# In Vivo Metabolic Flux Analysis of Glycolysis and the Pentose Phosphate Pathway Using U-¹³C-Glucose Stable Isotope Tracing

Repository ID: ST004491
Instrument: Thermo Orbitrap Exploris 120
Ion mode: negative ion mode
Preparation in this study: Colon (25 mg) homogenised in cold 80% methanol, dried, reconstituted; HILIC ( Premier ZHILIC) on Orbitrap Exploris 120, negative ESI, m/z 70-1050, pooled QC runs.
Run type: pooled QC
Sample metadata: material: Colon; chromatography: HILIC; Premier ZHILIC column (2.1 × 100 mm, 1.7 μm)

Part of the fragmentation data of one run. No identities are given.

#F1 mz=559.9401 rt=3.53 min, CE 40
202.0788	10000
203.0867	8130
201.0713	3535
78.9596	368
497.1957	333
158.9252	315

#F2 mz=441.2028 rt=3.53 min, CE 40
202.0788	10000
203.0874	9028
201.0714	3608
441.2049	2888
100.0807	337
314.3922	330
434.7066	328

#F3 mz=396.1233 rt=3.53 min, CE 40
202.0788	10000
203.0872	9189
201.0718	3823
380.1856	499
143.0469	363
202.0539	323
165.0491	312

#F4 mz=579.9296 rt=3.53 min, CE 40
202.0788	10000
203.0869	9966
201.0712	3579
543.9560	771
168.9605	313

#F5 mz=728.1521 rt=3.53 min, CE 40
202.0788	10000
203.0865	9009
201.0716	3386
78.9593	479
201.0261	415
714.2157	309

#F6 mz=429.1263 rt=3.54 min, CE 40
202.0788	10000
203.0869	8853
201.0717	3496
135.0316	2517
201.0246	359
302.1197	317

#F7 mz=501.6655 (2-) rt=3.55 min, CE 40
202.0788	10000
203.0867	8838
201.0715	3833
78.9593	801
134.0479	449
221.9470	334
165.8382	324
203.0527	312
344.2476	310
519.7970	302

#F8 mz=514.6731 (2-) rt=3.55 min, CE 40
202.0788	10000
203.0868	8652
201.0716	3884
78.9592	1005
134.0471	404
786.5250	330
81.7143	306

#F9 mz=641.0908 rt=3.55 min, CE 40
202.0788	10000
203.0869	9668
201.0718	3630
163.8401	410
202.9774	351
201.0261	320

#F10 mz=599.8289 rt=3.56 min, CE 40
202.0788	10000
203.0871	9043
201.0721	3386
201.0260	467
554.8317	380
202.1031	374

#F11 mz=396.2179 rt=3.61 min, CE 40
202.0788	10000
203.0870	8691
396.2195	3281
201.0719	3125
201.0253	380
202.0543	320

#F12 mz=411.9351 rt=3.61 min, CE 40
202.0788	10000
203.0868	8838
201.0714	3291
59.0139	1110
235.9751	523

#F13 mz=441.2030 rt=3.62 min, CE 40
202.0788	10000
203.0869	9917
441.2034	8433
201.0719	3948
294.1510	582
201.0264	540
254.1560	523
384.1342	359

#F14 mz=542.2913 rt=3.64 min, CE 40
202.0788	10000
203.0869	8618
201.0716	3491
542.2937	643
201.0265	377

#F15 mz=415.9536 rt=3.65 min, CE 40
202.0788	10000
203.0871	9336
201.0716	3325
59.0140	621

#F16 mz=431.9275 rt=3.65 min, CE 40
202.0788	10000
203.0869	8853
201.0716	3867
59.0139	2214
235.9741	1267
202.0543	331

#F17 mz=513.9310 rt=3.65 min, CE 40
202.0788	10000
203.0869	9399
201.0716	3906
59.0140	865
235.9737	738
201.0255	338

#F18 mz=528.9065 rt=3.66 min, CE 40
202.0788	10000
203.0871	9565
59.0139	3677
201.0715	3452
235.9739	3250
191.9841	457
202.0542	450
203.1113	399
202.1033	349

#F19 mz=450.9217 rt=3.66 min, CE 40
59.0138	10000
202.0788	6523
203.0869	5586
156.9909	5112
201.0712	2462

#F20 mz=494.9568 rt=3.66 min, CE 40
202.0788	10000
203.0867	8770
201.0254	6763
59.0139	5015
201.0714	3911
435.3578	370
202.1031	334
340.2427	323
216.9815	312
93.0118	303

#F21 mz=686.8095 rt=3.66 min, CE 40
59.0139	10000
203.0870	7812
202.0788	7314
392.8801	6152
156.9908	4392
201.0717	3008
294.9029	2068

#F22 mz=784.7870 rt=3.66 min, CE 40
59.0139	10000
202.0788	8789
203.0870	7441
392.8807	7046
156.9911	5049
201.0715	2903
490.8552	1904
294.9037	1854

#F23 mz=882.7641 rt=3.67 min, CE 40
59.0139	10000
202.0788	8506
203.0867	7852
156.9911	5762
392.8810	5439
490.8578	4753
201.0716	3132
294.9033	2389
588.8370	563

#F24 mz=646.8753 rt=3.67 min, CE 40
59.0138	10000
156.9908	8608
202.0788	1570
203.0868	1510
254.9680	1006
201.0713	555
352.9449	505

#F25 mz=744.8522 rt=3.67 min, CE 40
59.0138	10000
156.9908	9058
352.9447	1414
254.9679	1343
202.0788	1255
203.0867	1180
201.0716	531

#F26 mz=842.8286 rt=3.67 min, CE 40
59.0139	10000
156.9910	9165
352.9451	2421
202.0788	1934
203.0866	1748
254.9682	1464
201.0713	759
450.9254	346

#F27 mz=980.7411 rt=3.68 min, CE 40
202.0788	10000
203.0870	9092
59.0139	8755
156.9909	6143
490.8569	5225
294.9027	3562
392.8799	2744
588.8340	2693
201.0718	2482
203.0338	414
278.0665	343
201.0313	325
285.8814	316
283.0815	307

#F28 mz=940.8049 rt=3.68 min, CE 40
59.0139	10000
156.9909	9062
352.9452	3335
202.0788	2529
203.0867	2238
254.9681	1320
450.9218	1180
201.0710	958

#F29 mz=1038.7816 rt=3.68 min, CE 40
156.9910	10000
59.0139	9385
352.9454	4175
202.0788	3708
203.0869	3145
450.9226	1843
201.0719	1193
254.9684	1079

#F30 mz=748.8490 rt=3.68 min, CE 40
59.0139	10000
156.9910	5977
202.0788	5459
203.0869	4749
158.9887	2257
201.0712	1970
254.9689	773
354.9459	694
256.9672	521
352.9447	382
61.0182	312
